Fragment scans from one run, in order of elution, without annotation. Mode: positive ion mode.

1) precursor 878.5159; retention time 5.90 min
- MAJOR (>25%): 704.5751
- MODERATE (5-25%): 184.0740 703.5764
- MINOR (<5%): 185.0772 622.2645 695.4875 702.3447 806.5738 818.4764 818.5106

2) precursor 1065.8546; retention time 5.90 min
- MAJOR (>25%): 703.5694 725.5579 1065.8557
- MODERATE (5-25%): 184.0731 666.4776 704.5843 726.5461
- MINOR (<5%): 542.4815 627.5242 666.5118 667.4907 726.5746 726.6026

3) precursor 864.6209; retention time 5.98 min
- MAJOR (>25%): 806.5703 864.6204
- MODERATE (5-25%): 184.0733

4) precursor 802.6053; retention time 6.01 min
- MAJOR (>25%): 619.4688 743.4623 744.5543
- MODERATE (5-25%): 184.0734
- MINOR (<5%): 219.1747 597.4875

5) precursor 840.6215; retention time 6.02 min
- MAJOR (>25%): 782.5692
- MODERATE (5-25%): 184.0735 840.6207

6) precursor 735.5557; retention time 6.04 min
- MAJOR (>25%): 552.5287 676.5252
- MODERATE (5-25%): 184.0732 185.0763 502.5071 520.5077 522.5102 528.5229 546.5099 546.5271 682.4454 706.0175 706.5228 733.6948
- MINOR (<5%): 308.2964 475.8033 522.5356 610.2800 674.3481

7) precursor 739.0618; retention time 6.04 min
- MAJOR (>25%): 556.5055 598.4918 666.4830 680.4987 725.5516 726.5566 726.5823 727.5722 739.0656
- MODERATE (5-25%): 313.2708 542.4944 543.4934 568.4994 569.5015 597.4968 667.4640 667.4949 668.4875 679.4644 692.5022 693.4877 693.5193
- MINOR (<5%): 146.9797 184.0736 534.5037 543.5231 568.5322 570.4942 597.4818 666.5152 692.4756 692.5287

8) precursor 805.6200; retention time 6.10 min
- MAJOR (>25%): 184.0727 622.4847 746.4774
- MODERATE (5-25%): 600.5045 621.4831 745.4769 782.5676
- MINOR (<5%): 146.9812 783.5692 803.9948

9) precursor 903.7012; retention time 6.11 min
- MAJOR (>25%): 729.5900 903.6976
- MODERATE (5-25%): 184.0734
- MINOR (<5%): 804.5513 807.5858 844.5353

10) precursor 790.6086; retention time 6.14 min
- MAJOR (>25%): 732.5515
- MODERATE (5-25%): 184.0726
- MINOR (<5%): 649.5142

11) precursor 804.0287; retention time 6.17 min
- MAJOR (>25%): 184.0738 621.4813 745.4816 782.5649 783.5754 784.5788
- MODERATE (5-25%): 146.9809 185.0740 599.5049 717.5861
- MINOR (<5%): 186.0746 313.2804 732.5644 745.5798 746.5614 779.5046 779.5756 780.5521 785.5743 801.9803

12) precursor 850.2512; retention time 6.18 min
- MAJOR (>25%): 355.0689 371.1002 850.2522
- MODERATE (5-25%): 281.0506 341.0167 429.0884 445.1201 503.1035 815.2147
- MINOR (<5%): 184.0718 207.0309 221.0826 223.0639 266.9985 297.0823 389.1125 415.0332 463.1318 519.1387 577.1257 593.1522 799.1991 815.2717

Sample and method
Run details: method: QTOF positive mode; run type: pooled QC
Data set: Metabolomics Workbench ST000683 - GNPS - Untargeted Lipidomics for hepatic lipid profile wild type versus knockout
